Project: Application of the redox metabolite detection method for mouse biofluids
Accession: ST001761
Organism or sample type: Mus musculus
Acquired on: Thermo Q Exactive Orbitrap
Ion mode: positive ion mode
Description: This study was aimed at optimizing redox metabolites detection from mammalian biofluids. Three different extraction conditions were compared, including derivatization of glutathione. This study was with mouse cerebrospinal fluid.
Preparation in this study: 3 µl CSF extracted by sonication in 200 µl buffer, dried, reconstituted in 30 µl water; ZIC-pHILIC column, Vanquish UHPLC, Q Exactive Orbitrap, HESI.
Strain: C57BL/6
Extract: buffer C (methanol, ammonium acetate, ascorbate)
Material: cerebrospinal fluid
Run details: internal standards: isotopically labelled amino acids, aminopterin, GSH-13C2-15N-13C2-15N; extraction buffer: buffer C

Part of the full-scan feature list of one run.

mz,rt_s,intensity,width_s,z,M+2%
226.159,555,4.2e4,66,-,-
74.060,555,4.1e4,36,-,-
345.077,556,7.0e4,16,-,-
255.058,556,6.0e4,9,-,-
381.115,556,5.2e4,36,-,-
143.118,556,3.3e4,25,-,-
133.061,558,1.2e5,16,-,-
183.149,558,1.2e5,74,-,-
457.157,558,1.0e5,16,-,-
684.200,558,6.9e4,12,-,-
611.183,558,5.2e4,16,-,-
124.039,558,5.0e4,25,-,-
376.087,558,5.0e4,21,-,-
380.241,558,4.9e4,25,-,-
322.295,558,4.7e4,62,-,-
75.093,558,4.7e4,92,-,-
106.086,558,4.6e4,18,-,-
178.123,558,4.0e4,51,-,-
229.235,558,4.0e4,52,-,-
170.165,558,4.0e4,49,-,-
251.070,558,3.8e4,13,-,-
141.091,558,3.6e4,62,-,-
251.046,558,3.6e4,49,-,-
152.032,559,1.0e5,13,-,-
189.123,559,7.9e4,15,-,-
98.984,559,7.6e4,207,-,-
526.431,559,6.6e4,19,-,-
278.124,559,4.3e4,27,-,-
130.090,561,1.3e5,15,-,-
581.052,561,8.3e4,13,-,-
185.032,561,7.4e4,10,-,-
147.055,561,6.7e4,16,-,-
517.130,561,6.5e4,15,-,-
405.020,561,6.2e4,12,-,-
304.175,561,6.2e4,16,-,-
357.282,561,4.5e4,36,-,-
222.112,561,3.6e4,16,-,-
139.112,561,3.2e4,43,-,-
191.040,562,6.6e4,12,-,-
281.013,562,4.1e4,16,-,-
253.179,562,4.0e4,41,-,-
386.080,562,3.9e4,21,-,-
149.060,562,3.7e4,41,-,-
263.002,564,8.1e4,16,-,-
261.144,564,6.4e4,9,-,-
190.118,564,5.4e4,16,-,-
301.998,564,3.8e4,9,-,-
312.082,564,3.8e4,16,-,-
167.107,564,3.7e4,79,-,-
143.107,564,3.4e4,44,-,-
388.096,565,1.3e5,19,-,-
397.022,565,1.2e5,16,-,-
117.139,565,1.1e5,7,-,-
203.103,565,1.0e5,9,-,-
476.394,565,8.8e4,44,-,-
358.980,565,8.3e4,36,-,-
448.290,565,8.3e4,62,-,-
289.079,565,8.0e4,13,-,-
184.181,565,7.1e4,87,-,-
413.000,565,7.0e4,19,-,-
150.128,565,7.0e4,43,-,-
350.326,565,6.8e4,28,-,-
449.366,565,6.6e4,36,-,-
232.081,565,6.3e4,9,-,-
250.086,565,6.1e4,43,-,-
160.181,565,5.8e4,33,-,-
115.123,565,5.5e4,81,-,-
131.118,565,5.1e4,82,-,-
336.310,565,4.7e4,26,-,-
460.269,565,4.6e4,15,-,-
173.092,565,4.6e4,10,-,-
141.139,565,4.4e4,52,-,-
179.064,565,3.9e4,55,-,-
151.112,565,3.7e4,41,-,-
244.190,565,3.7e4,38,-,-
248.016,565,3.7e4,23,-,-
223.063,565,3.5e4,25,-,-
188.055,565,3.5e4,19,-,-
240.096,565,3.5e4,40,-,-
142.134,565,3.3e4,38,-,-
348.103,565,3.2e4,10,-,-
154.050,565,2.9e4,15,-,-
340.087,567,1.1e5,65,-,-
236.977,567,6.2e4,15,-,-
472.339,567,5.2e4,49,-,-
154.134,567,5.0e4,52,-,-
408.272,567,4.5e4,65,-,-
177.055,567,3.1e4,43,-,-
362.069,568,7.4e4,15,-,-
419.017,568,6.9e4,19,-,-
380.972,568,4.3e4,10,-,-
345.042,568,4.1e4,19,-,-
123.117,568,4.0e4,46,-,-
330.073,570,3.9e4,14,-,-
128.034,570,3.3e4,38,-,-
215.035,571,2.1e4,17,-,-
384.114,573,1.2e5,12,-,-
305.035,573,2.7e4,9,-,-
309.227,573,2.4e4,29,-,-
126.066,573,2.4e4,12,-,-
253.103,573,2.3e4,9,-,-
283.053,574,9.8e4,14,-,-
229.022,574,8.5e4,20,-,-
435.012,574,7.2e4,18,-,-
318.079,574,6.4e4,81,-,-
449.103,574,3.7e4,17,-,-
192.168,574,3.6e4,30,-,-
280.027,574,3.0e4,17,-,-
237.169,574,2.7e4,27,-,-
354.284,574,2.1e4,14,-,-
236.124,576,9.9e4,17,-,-
351.043,576,4.4e4,24,-,-
277.994,576,3.4e4,17,-,-
317.095,576,3.3e4,29,-,-
118.068,576,2.6e4,12,-,-
128.071,576,2.6e4,12,-,-
159.100,576,2.3e4,14,-,-
154.086,576,2.2e4,23,-,-
249.096,577,7.7e4,14,-,-
416.373,577,5.7e4,100,-,-
214.180,577,5.3e4,89,-,-
190.082,577,4.0e4,38,-,-
476.321,577,3.8e4,35,-,-
493.407,577,3.3e4,32,-,-
164.128,577,3.3e4,24,-,-
210.087,577,3.2e4,14,-,-
364.136,577,3.1e4,12,-,-
111.055,577,3.1e4,32,-,-
88.039,577,3.0e4,12,-,-
156.102,577,2.8e4,12,-,-
221.111,577,2.5e4,12,-,-
355.284,577,2.4e4,12,-,-
305.268,577,2.4e4,27,-,-
158.118,577,2.2e4,20,-,-
170.129,579,7.9e4,35,-,-
263.073,579,5.9e4,20,-,-
153.071,579,4.9e4,14,-,-
229.043,579,4.7e4,46,-,-
385.096,579,4.0e4,33,-,-
412.046,579,3.9e4,18,-,-
176.056,579,3.2e4,15,-,-
124.112,579,2.9e4,30,-,-
279.180,579,2.3e4,8,-,-
242.985,580,4.4e4,18,-,-
230.006,580,3.7e4,20,-,-
143.040,580,3.7e4,33,-,-
89.055,580,2.8e4,11,-,-
198.038,582,3.9e4,14,-,-
150.014,582,3.6e4,8,-,-
373.025,582,2.8e4,17,-,-
185.117,582,2.7e4,8,-,-
304.064,583,1.3e5,41,-,-
110.057,583,1.1e5,17,-,-
492.404,583,8.7e4,93,-,-
250.051,583,7.4e4,26,-,-
180.113,583,5.7e4,61,-,-
148.025,583,4.6e4,95,-,-
117.102,583,4.0e4,38,-,-
455.178,583,3.8e4,9,-,-
264.071,583,3.2e4,15,-,-
556.441,583,2.7e4,12,-,-
327.139,583,2.6e4,11,-,-
120.089,583,2.5e4,12,-,-
614.482,583,2.2e4,14,-,-
350.071,585,1.4e5,21,-,-
82.014,585,4.8e4,91,-,-
125.038,585,3.9e4,46,-,-
232.093,585,3.7e4,17,-,-
327.078,585,3.6e4,86,-,-
146.165,585,3.3e4,18,-,-
129.102,585,3.1e4,38,-,-
245.017,585,2.8e4,23,-,-
759.219,585,2.3e4,18,-,-
155.081,585,2.2e4,8,-,-
128.953,586,7.8e4,20,-,-
212.064,586,5.0e4,20,-,-
464.144,586,2.6e4,33,-,-
320.037,586,2.4e4,11,-,-
200.201,586,2.0e4,11,-,-
193.008,588,9.2e4,34,-,-
307.051,588,7.0e4,17,-,-
301.043,588,5.8e4,17,-,-
169.122,588,3.3e4,46,-,-
226.097,588,2.7e4,24,-,-
360.977,588,2.4e4,20,-,-
348.075,588,1.9e4,9,-,-
343.074,589,6.1e4,45,-,-
258.980,589,3.7e4,14,-,-
518.432,589,3.0e4,23,-,-
297.069,589,2.8e4,12,-,-
448.349,589,2.5e4,18,-,-
214.059,591,5.1e4,12,-,-
74.079,591,3.2e4,19,-,-
169.086,591,3.1e4,18,-,-
124.041,591,2.8e4,11,-,-
156.150,591,2.6e4,14,-,-
141.066,591,2.5e4,24,-,-
365.056,591,2.3e4,12,-,-
293.989,591,2.2e4,12,-,-
399.144,592,1.1e5,17,-,-
107.070,592,3.3e4,19,-,-
183.102,592,2.9e4,26,-,-
217.107,592,2.7e4,18,-,-
103.131,592,2.3e4,12,-,-
322.096,594,7.8e4,20,-,-
196.980,594,6.0e4,21,-,-
195.003,594,4.7e4,11,-,-
386.080,594,4.6e4,18,-,-
278.012,594,3.2e4,15,-,-
188.129,594,2.9e4,33,-,-
280.162,594,2.7e4,26,-,-
159.100,594,2.3e4,9,-,-
198.124,594,2.1e4,24,-,-
240.142,595,3.7e4,39,-,-
517.130,595,3.6e4,21,-,-
252.118,595,3.6e4,11,-,-
218.113,595,3.5e4,19,-,-
153.091,595,3.4e4,32,-,-
245.076,595,3.4e4,15,-,-
135.080,595,3.3e4,29,-,-
115.075,595,2.7e4,23,-,-
211.169,595,2.6e4,15,-,-
125.096,595,2.6e4,12,-,-
115.112,595,2.5e4,17,-,-
400.253,595,2.4e4,9,-,-
407.017,595,2.4e4,8,-,-
153.139,595,2.3e4,18,-,-
173.021,597,7.5e4,13,-,-
113.071,597,5.4e4,19,-,-
372.065,597,5.3e4,67,-,-
190.050,597,3.9e4,51,-,-
225.196,597,3.3e4,35,-,-
445.120,597,2.9e4,36,-,-
103.956,597,2.8e4,26,-,-
186.185,597,2.7e4,30,-,-
139.075,597,2.3e4,31,-,-
208.191,597,2.2e4,18,-,-
181.122,597,2.0e4,20,-,-
364.098,599,1.3e5,19,-,-
207.061,599,1.2e5,34,-,-
315.079,599,1.2e5,36,-,-
320.061,599,1.2e5,21,-,-
374.062,599,5.2e4,71,-,-
465.376,599,5.1e4,84,-,-
346.087,599,4.5e4,20,-,-
342.043,599,4.1e4,21,-,-
185.165,599,3.5e4,19,-,-
685.201,599,3.0e4,14,-,-
323.108,599,2.9e4,6,-,-
448.119,599,2.8e4,26,-,-
580.322,600,5.6e4,84,-,-
256.263,600,3.5e4,63,-,-
612.181,600,3.4e4,10,-,-
224.103,600,3.0e4,8,-,-
360.101,600,2.9e4,12,-,-
235.056,602,1.2e5,34,-,-
144.987,602,1.1e5,37,-,-
182.165,602,7.9e4,52,-,-
367.012,602,7.5e4,30,-,-
488.300,602,6.4e4,84,-,-
110.071,602,6.4e4,15,-,-
177.087,602,5.3e4,32,-,-
437.345,602,4.7e4,65,-,-
249.144,602,4.7e4,8,-,-
600.519,602,4.0e4,84,-,-
256.092,602,3.5e4,21,-,-
269.044,602,3.4e4,41,-,-
101.071,602,2.8e4,16,-,-
312.228,602,2.6e4,12,-,-
239.066,602,2.6e4,19,-,-
302.098,602,2.3e4,9,-,-
223.119,604,9.5e4,15,-,-
251.034,604,8.6e4,36,-,-
256.030,604,8.1e4,27,-,-
401.000,604,5.0e4,29,-,-
189.051,604,5.0e4,43,-,-
573.491,604,4.8e4,135,-,-
140.118,604,3.4e4,27,-,-
295.102,604,3.1e4,13,-,-
259.092,604,3.0e4,15,-,-
120.044,604,2.2e4,8,-,-
385.022,607,7.9e4,26,-,-
253.066,607,4.8e4,34,-,-
216.014,607,4.6e4,11,-,-
234.025,607,4.1e4,11,-,-
193.054,607,3.8e4,15,-,-
423.008,607,3.5e4,13,-,-
323.108,607,3.1e4,22,-,-
128.034,607,2.8e4,13,-,-
298.100,609,6.5e4,13,-,-
214.071,609,6.0e4,29,-,-
140.126,609,4.1e4,41,-,-
481.011,609,3.9e4,20,-,-
211.019,609,3.6e4,9,-,-
224.076,609,3.3e4,9,-,-
383.093,609,3.1e4,18,-,-
144.066,609,2.9e4,11,-,-
139.112,609,2.3e4,9,-,-
469.017,611,1.0e5,32,-,-
303.082,611,8.8e4,27,-,-
292.113,611,7.7e4,34,-,-
382.989,611,5.9e4,32,-,-
273.119,611,5.6e4,23,-,-
319.077,611,5.1e4,23,-,-
256.102,611,4.6e4,13,-,-
149.064,611,4.5e4,26,-,-
186.149,611,4.3e4,11,-,-
463.001,611,4.2e4,26,-,-
156.138,611,3.9e4,86,-,-
447.023,611,3.8e4,13,-,-
250.092,611,3.6e4,11,-,-
274.040,611,3.5e4,21,-,-
255.118,611,3.4e4,20,-,-
121.040,611,3.0e4,11,-,-
114.066,611,3.0e4,11,-,-
274.055,611,2.8e4,13,-,-
217.107,611,2.8e4,9,-,-
428.083,611,2.6e4,9,-,-
322.076,613,1.3e5,39,-,-
545.461,613,1.1e5,129,-,-
451.119,613,9.5e4,17,-,-
253.103,613,9.0e4,29,-,-
188.053,613,7.9e4,17,-,-
344.058,613,7.7e4,22,-,-
441.019,613,5.5e4,23,-,-
270.982,613,5.2e4,30,-,-
297.057,613,5.0e4,61,-,-
234.108,613,4.9e4,20,-,-
367.134,613,4.7e4,22,-,-
459.029,613,4.3e4,20,-,-
176.067,613,4.3e4,11,-,-
351.043,613,4.1e4,9,-,-
112.039,613,3.6e4,24,-,-
448.119,613,3.5e4,9,-,-
166.107,613,3.5e4,54,-,-
233.132,613,3.4e4,11,-,-
230.140,613,3.3e4,9,-,-
198.112,613,3.2e4,52,-,-
155.045,613,3.1e4,11,-,-
366.040,613,3.0e4,11,-,-
253.179,613,2.9e4,24,-,-
117.102,613,2.8e4,13,-,-
149.060,613,2.7e4,9,-,-
168.138,613,2.4e4,17,-,-
188.129,613,2.3e4,13,-,-
294.227,615,4.7e4,223,-,-
166.064,615,4.4e4,15,-,-
463.147,615,3.8e4,35,-,-
170.165,615,3.6e4,9,-,-
206.067,615,3.1e4,26,-,-
209.003,618,1.1e5,20,-,-
231.011,618,9.7e4,15,-,-
178.123,618,2.9e4,18,-,-
236.124,620,1.4e5,22,-,-
277.066,620,6.4e4,11,-,-
758.220,620,3.5e4,18,-,-
252.123,620,2.8e4,9,-,-
291.082,622,1.1e5,15,-,-
365.105,622,8.9e4,30,-,-
375.043,622,7.0e4,13,-,-
615.227,622,5.4e4,13,-,-
234.185,622,4.6e4,84,-,-
274.975,622,4.6e4,13,-,-
200.164,622,4.5e4,87,-,-
154.134,622,4.4e4,13,-,-
403.033,622,4.3e4,15,-,-
293.145,622,4.1e4,15,-,-
229.022,622,3.7e4,9,-,-
304.175,622,3.5e4,15,-,-
394.352,622,3.5e4,15,-,-
340.393,622,3.3e4,20,-,-
312.167,622,3.2e4,20,-,-
364.136,622,3.2e4,15,-,-
107.070,622,2.9e4,18,-,-
143.082,622,2.9e4,9,-,-
118.068,622,1.9e4,15,-,-
251.041,624,6.7e4,13,-,-
235.092,624,4.4e4,15,-,-
230.066,624,4.1e4,9,-,-
287.001,624,3.2e4,11,-,-
172.097,624,3.0e4,11,-,-
196.980,626,6.3e4,15,-,-
278.012,626,4.1e4,11,-,-
248.042,626,3.9e4,11,-,-
190.050,626,3.3e4,9,-,-
250.051,628,4.2e4,22,-,-
351.075,628,4.1e4,28,-,-
178.134,628,4.0e4,20,-,-
411.062,628,3.5e4,18,-,-
179.064,628,3.1e4,15,-,-
170.165,628,3.0e4,22,-,-
143.107,628,2.8e4,13,-,-
204.050,628,2.8e4,9,-,-
100.024,628,2.7e4,15,-,-
230.175,628,2.1e4,9,-,-
139.018,631,1.2e5,109,-,-
368.082,631,1.1e5,28,-,-
222.982,631,5.4e4,11,-,-
125.038,631,4.2e4,26,-,-
123.117,631,3.3e4,20,-,-
